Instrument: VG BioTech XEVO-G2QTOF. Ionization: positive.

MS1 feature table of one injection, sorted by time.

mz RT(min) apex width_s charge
147.930 9.92 1.5e2 2 -
112.519 9.92 3.4e2 8 -
284.909 9.92 1.6e2 3 -
182.960 9.92 1.4e2 3 -
283.262 9.92 2.1e2 3 -
130.049 9.93 3.1e2 3 -
223.987 9.93 2.3e2 3 -
101.073 9.93 2.0e2 2 -
114.018 9.93 1.6e2 2 -
142.990 9.94 1.5e2 2 -
188.962 9.94 1.8e2 4 -
91.505 9.94 4.1e2 1 -
99.513 9.95 1.7e2 3 -
110.020 9.95 1.6e2 3 -
94.046 9.95 1.5e2 3 -
190.959 9.96 2.0e2 2 -
186.981 9.96 3.8e2 1 -
113.017 9.96 2.5e2 3 -
131.536 9.96 1.8e2 2 -
85.076 9.97 1.8e2 3 -
284.914 9.97 1.8e2 2 -
94.043 9.97 1.7e2 2 -
284.903 9.97 1.4e2 2 -
165.985 9.98 1.4e2 7 -
281.243 9.99 2.1e2 1 -
112.517 9.99 2.8e2 2 -
255.234 10.00 2.7e2 1 -
223.984 10.00 2.3e2 2 -
147.927 10.00 1.4e2 1 -
106.084 10.00 1.3e2 1 -
267.267 10.00 2.0e2 2 -
141.983 10.01 3.4e2 3 -
148.058 10.01 2.3e2 4 -
190.955 10.01 1.5e2 6 -
182.961 10.01 1.7e2 5 -
143.956 10.01 1.6e2 4 -
255.230 10.02 3.5e2 3 -
279.226 10.02 2.0e2 3 -
283.267 10.02 1.4e2 3 -
186.986 10.05 2.8e2 4 -
94.044 10.05 1.8e2 4 -
99.511 10.05 1.8e2 9 -
188.959 10.05 1.7e2 3 -
101.070 10.05 2.0e2 3 -
149.933 10.05 1.6e2 5 -
153.127 10.06 2.3e2 2 -
286.908 10.06 1.5e2 3 -
205.084 10.06 1.3e2 1 -
156.990 10.06 3.2e2 9 -
163.038 10.06 3.1e2 6 -
195.992 10.06 1.6e2 3 -
149.022 10.06 4.4e2 3 -
284.916 10.06 2.1e2 4 -
281.247 10.06 1.9e2 4 -
160.981 10.06 1.7e2 2 -
141.982 10.07 3.6e2 4 -
112.522 10.07 2.9e2 1 -
284.909 10.07 2.6e2 4 -
480.293 10.08 1.3e2 2 -
522.352 10.08 3.9e2 2 -
151.035 10.08 1.6e2 2 -
144.983 10.08 1.4e2 2 -
132.531 10.08 1.4e2 2 -
148.063 10.09 1.8e2 2 -
523.358 10.09 2.0e2 3 -
171.143 10.09 1.6e2 2 -
113.016 10.10 3.6e2 3 -
131.536 10.10 2.0e2 2 -
171.150 10.10 1.5e2 3 -
223.991 10.10 3.7e2 2 -
188.958 10.10 1.7e2 3 -
283.255 10.10 1.6e2 3 -
163.038 10.11 3.6e2 2 -
317.112 10.11 2.0e2 3 -
279.162 10.11 4.4e2 1 -
131.533 10.12 3.3e2 5 -
186.986 10.13 3.7e2 2 -
297.242 10.13 1.6e2 1 -
150.030 10.13 1.3e2 2 -
284.914 10.13 2.0e2 2 -
176.089 10.14 1.5e2 2 -
267.271 10.14 1.4e2 3 -
85.075 10.14 1.8e2 4 -
132.530 10.15 2.0e2 1 -
223.986 10.15 3.8e2 1 -
205.084 10.15 1.5e2 1 -
151.033 10.15 1.4e2 3 -
188.959 10.16 1.4e2 2 -
150.023 10.16 1.3e2 2 -
91.500 10.16 3.5e2 1 -
140.995 10.16 2.2e2 5 -
381.080 10.16 1.3e2 2 -
255.229 10.17 1.7e2 5 -
158.962 10.17 1.8e2 2 -
101.071 10.17 1.7e2 4 -
223.991 10.18 2.5e2 4 -
147.928 10.18 1.6e2 2 -
178.992 10.18 1.4e2 2 -
132.529 10.18 1.4e2 1 -
149.020 10.19 2.5e2 3 -
94.044 10.19 2.2e2 3 -
110.020 10.19 1.3e2 4 -
85.078 10.22 2.4e2 4 -
188.955 10.22 2.1e2 3 -
114.017 10.22 1.8e2 2 -
160.984 10.22 1.4e2 2 -
284.267 10.22 1.4e2 4 -
178.991 10.22 1.4e2 3 -
156.990 10.23 2.6e2 4 -
99.514 10.23 1.4e2 2 -
147.931 10.23 2.2e2 1 -
174.954 10.23 1.8e2 3 -
143.961 10.23 1.5e2 1 -
149.025 10.24 2.0e2 2 -
267.267 10.24 1.6e2 3 -
99.511 10.25 1.4e2 4 -
190.959 10.25 2.0e2 2 -
132.531 10.25 1.3e2 2 -
90.511 10.25 2.5e2 3 -
109.523 10.25 1.9e2 1 -
449.107 10.26 1.6e2 2 -
188.956 10.26 2.6e2 5 -
169.089 10.26 1.3e2 2 -
140.996 10.27 1.9e2 2 -
148.063 10.27 2.4e2 2 -
141.985 10.27 2.2e2 1 -
85.075 10.27 2.1e2 1 -
279.232 10.27 1.4e2 3 -
381.081 10.27 1.3e2 3 -
223.987 10.28 3.3e2 5 -
195.993 10.28 2.1e2 3 -
284.914 10.28 2.1e2 4 -
106.086 10.28 1.5e2 3 -
110.020 10.28 1.3e2 3 -
130.050 10.29 3.0e2 3 -
284.268 10.29 1.6e2 4 -
171.144 10.29 1.3e2 3 -
182.962 10.29 2.2e2 9 -
147.933 10.29 1.8e2 2 -
284.919 10.29 1.6e2 1 -
85.078 10.29 1.3e2 2 -
149.930 10.29 2.7e2 3 -
190.958 10.30 2.7e2 2 -
163.039 10.30 3.1e2 1 -
156.990 10.30 3.0e2 2 -
251.202 10.30 1.5e2 2 -
91.505 10.31 3.4e2 3 -
106.085 10.31 1.6e2 1 -
267.271 10.31 1.8e2 2 -
171.150 10.31 1.6e2 4 -
268.082 10.31 1.6e2 4 -
132.533 10.31 2.2e2 1 -
142.122 10.31 1.8e2 10 -
190.955 10.31 1.7e2 7 -
186.979 10.33 3.4e2 2 -
409.277 10.33 1.3e2 1 -
141.987 10.33 2.1e2 2 -
251.137 10.33 1.8e2 2 -
141.982 10.33 2.4e2 7 -
149.025 10.33 1.7e2 1 -
147.076 10.33 1.6e2 1 -
140.990 10.33 1.5e2 4 -
91.502 10.34 1.8e2 2 -
190.965 10.34 1.3e2 1 -
130.047 10.34 2.4e2 5 -
147.929 10.35 2.3e2 6 -
186.984 10.35 3.4e2 1 -
163.044 10.35 2.4e2 3 -
255.228 10.35 2.0e2 4 -
165.983 10.36 1.6e2 7 -
171.146 10.36 1.6e2 2 -
286.903 10.36 1.4e2 5 -
381.081 10.37 1.3e2 5 -
284.909 10.37 2.2e2 8 -
256.918 10.37 1.3e2 3 -
163.037 10.40 2.4e2 4 -
156.993 10.40 1.7e2 1 -
147.932 10.40 1.4e2 3 -
223.994 10.40 1.9e2 4 -
195.990 10.41 1.3e2 3 -
195.994 10.41 1.5e2 2 -
178.993 10.41 1.4e2 4 -
171.139 10.42 1.3e2 1 -
251.138 10.42 1.4e2 1 -
91.502 10.42 3.6e2 2 -
141.986 10.42 2.5e2 5 -
279.230 10.42 2.1e2 3 -
85.079 10.42 1.5e2 2 -
130.046 10.43 1.9e2 3 -
91.008 10.43 1.3e2 3 -
131.531 10.43 1.9e2 1 -
148.060 10.44 3.3e2 3 -
160.980 10.44 1.8e2 3 -
147.931 10.44 1.6e2 3 -
449.106 10.44 1.5e2 1 -
353.090 10.44 1.3e2 2 -
140.996 10.45 3.1e2 3 -
174.957 10.45 1.3e2 3 -
267.269 10.45 2.1e2 2 -
182.964 10.45 2.0e2 2 -
188.958 10.46 3.0e2 2 -
256.213 10.46 1.5e2 2 -
91.505 10.46 3.5e2 1 -
195.991 10.46 1.6e2 3 -
173.136 10.47 4.5e2 2 -
301.219 10.47 4.4e2 2 -
182.960 10.47 3.1e2 4 -
141.982 10.47 1.6e2 1 -
101.071 10.47 2.3e2 4 -
130.050 10.48 3.8e2 7 -
284.266 10.48 2.1e2 2 -
149.022 10.48 1.6e2 4 -
99.512 10.48 1.4e2 3 -
267.267 10.48 1.7e2 2 -
182.965 10.49 3.1e2 2 -
132.533 10.49 1.8e2 3 -
255.226 10.49 1.8e2 4 -
439.188 10.49 1.5e2 3 -
141.984 10.50 3.1e2 1 -
255.203 10.50 2.0e2 2 -
281.249 10.51 2.7e2 4 -
190.956 10.51 2.0e2 5 -
299.203 10.51 1.6e2 3 -
279.228 10.51 1.6e2 4 -
284.263 10.51 1.5e2 2 -
147.073 10.51 1.3e2 2 -
147.936 10.51 1.4e2 2 -
147.079 10.51 1.3e2 4 -
449.103 10.52 1.7e2 2 -
142.995 10.52 1.4e2 2 -
279.233 10.52 1.4e2 2 -
143.960 10.52 1.5e2 6 -
109.522 10.52 1.5e2 6 -
156.996 10.52 1.3e2 2 -
102.127 10.52 1.5e2 4 -
615.416 10.53 1.9e2 1 1
153.133 10.53 1.4e2 2 -
110.019 10.53 2.5e2 2 -
163.039 10.54 2.8e2 7 -
148.066 10.54 2.3e2 3 -
112.522 10.54 2.1e2 3 -
616.403 10.54 1.3e2 3 -
140.996 10.54 2.0e2 9 -
148.058 10.54 1.8e2 4 -
142.989 10.54 1.7e2 4 -
156.990 10.57 1.8e2 3 -
109.520 10.58 1.8e2 4 -
171.149 10.58 1.8e2 6 -
160.983 10.58 1.8e2 3 -
299.200 10.58 1.7e2 5 -
173.134 10.58 1.4e2 3 -
381.241 10.58 1.4e2 2 -
286.912 10.59 1.9e2 7 -
349.206 10.59 1.6e2 6 -
149.928 10.59 1.6e2 2 -
158.962 10.59 1.3e2 4 -
256.917 10.59 2.3e2 1 -
85.076 10.59 2.3e2 9 -
114.015 10.59 1.4e2 6 -
199.171 10.59 1.3e2 2 -
223.985 10.60 3.8e2 2 -
131.534 10.60 3.7e2 2 -
140.992 10.60 1.7e2 2 -
156.994 10.60 1.6e2 2 -
279.236 10.60 1.4e2 3 -
255.233 10.60 2.8e2 2 -
147.935 10.60 1.5e2 2 -
182.963 10.61 2.8e2 3 -
615.412 10.61 1.8e2 2 -
190.963 10.62 1.9e2 2 -
188.958 10.62 1.7e2 2 -
381.248 10.62 1.6e2 2 -
178.990 10.62 1.4e2 3 -
284.270 10.63 1.3e2 2 -
284.913 10.63 3.1e2 2 -
101.071 10.63 2.2e2 3 -
132.531 10.64 1.6e2 5 -
171.146 10.64 1.5e2 2 -
299.702 10.64 1.3e2 4 -
392.270 10.65 1.9e2 3 -
299.203 10.65 2.5e2 3 -
195.996 10.65 1.5e2 4 -
148.058 10.65 1.4e2 1 -
149.931 10.66 2.2e2 13 -
284.264 10.66 1.5e2 1 -
255.229 10.67 2.0e2 2 -
147.931 10.67 1.9e2 8 -
102.127 10.67 1.8e2 1 -
141.979 10.67 1.6e2 2 -
160.983 10.69 2.5e2 2 -
186.976 10.69 2.2e2 1 -
156.991 10.70 3.4e2 2 -
255.232 10.70 2.1e2 2 -
109.520 10.70 1.8e2 4 -
284.271 10.70 1.7e2 2 -
141.984 10.70 2.9e2 5 -
142.991 10.70 1.6e2 4 -
131.530 10.70 3.1e2 1 -
85.076 10.71 2.8e2 4 -
188.957 10.71 2.7e2 4 -
284.906 10.71 2.4e2 3 -
615.405 10.71 1.7e2 5 -
313.274 10.71 1.5e2 3 -
156.987 10.72 2.5e2 3 -
114.017 10.72 2.0e2 3 -
299.200 10.72 1.9e2 6 -
186.981 10.74 4.4e2 19 -
284.913 10.74 4.4e2 3 -
256.916 10.74 1.8e2 3 -
279.231 10.74 1.6e2 4 -
171.144 10.74 1.3e2 4 -
140.993 10.75 2.5e2 4 -
113.017 10.75 4.4e2 3 -
91.504 10.75 3.4e2 9 -
223.988 10.75 2.4e2 2 -
286.903 10.75 2.2e2 3 -
163.036 10.76 1.6e2 4 -
99.511 10.76 1.4e2 1 -
149.935 10.76 1.3e2 3 -
149.929 10.76 2.4e2 4 -
188.954 10.76 1.4e2 5 -
354.408 10.76 1.9e2 2 -
615.417 10.77 1.6e2 4 -
144.981 10.77 1.5e2 2 -
255.230 10.77 3.3e2 2 -
113.017 10.78 3.1e2 3 -
223.991 10.78 1.5e2 2 -
281.248 10.79 2.2e2 2 -
142.122 10.79 2.1e2 2 -
631.405 10.79 1.3e2 2 -
223.987 10.80 2.1e2 1 -
90.509 10.80 2.6e2 2 -
182.961 10.80 1.4e2 2 -
188.958 10.81 2.3e2 2 -
281.245 10.82 4.1e2 2 -
268.270 10.83 3.2e2 2 -
102.124 10.83 1.5e2 2 -
452.395 10.83 2.1e2 2 -
525.376 10.84 1.4e2 2 -
275.257 10.84 1.6e2 5 -
614.488 10.84 1.5e2 2 -
149.026 10.85 3.4e2 3 -
297.245 10.85 2.2e2 2 -
510.428 10.85 1.5e2 6 -
658.486 10.85 1.4e2 5 -
265.251 10.85 3.0e2 13 -
249.260 10.85 2.6e2 2 -
363.308 10.85 2.4e2 8 -
1084.227 10.85 1.6e2 2 -
503.327 10.85 1.5e2 3 -
227.204 10.85 1.5e2 8 -
407.345 10.85 1.3e2 3 -
524.378 10.86 3.7e2 7 -
280.259 10.86 2.2e2 5 -
679.442 10.87 2.7e2 4 -
319.284 10.87 2.6e2 2 -
299.261 10.87 2.3e2 9 -
275.262 10.87 2.2e2 2 -
249.148 10.87 1.8e2 2 -
284.918 10.87 1.8e2 5 -
782.570 10.87 1.7e2 4 -
109.521 10.87 1.4e2 7 -
139.989 10.87 1.4e2 5 -
811.514 10.87 1.4e2 2 -
153.128 10.87 4.0e2 12 -
636.414 10.87 2.1e2 12 -
163.039 10.87 2.0e2 5 -
614.477 10.87 1.9e2 9 -
182.960 10.87 1.5e2 4 -
382.260 10.87 1.5e2 8 -
125.093 10.87 1.4e2 7 -
597.452 10.87 1.3e2 8 -
223.984 10.88 2.3e2 7 -
953.558 10.88 1.8e2 7 -
639.172 10.88 1.6e2 8 -
408.263 10.88 1.6e2 12 -
255.217 10.88 1.6e2 7 -
615.490 10.88 1.3e2 8 -
503.344 10.91 4.4e2 9 -
465.373 10.91 3.5e2 8 -
422.381 10.91 3.3e2 7 -
289.186 10.91 2.8e2 6 -
142.123 10.91 2.6e2 7 -
321.219 10.91 1.7e2 8 -
679.452 10.93 4.0e2 5 -
268.084 10.93 3.6e2 16 -
371.253 10.93 3.5e2 14 -
355.280 10.93 3.5e2 5 -
591.496 10.93 3.4e2 8 -
110.019 10.93 3.2e2 12 -
341.213 10.93 3.1e2 6 -
422.386 10.93 3.0e2 8 -
417.274 10.93 2.7e2 9 -
279.166 10.93 2.5e2 5 -
254.156 10.93 2.4e2 12 -
109.100 10.93 2.2e2 10 -
613.395 10.93 2.1e2 13 -
282.250 10.93 2.0e2 6 -
510.437 10.93 1.8e2 7 -
357.204 10.93 1.7e2 15 -
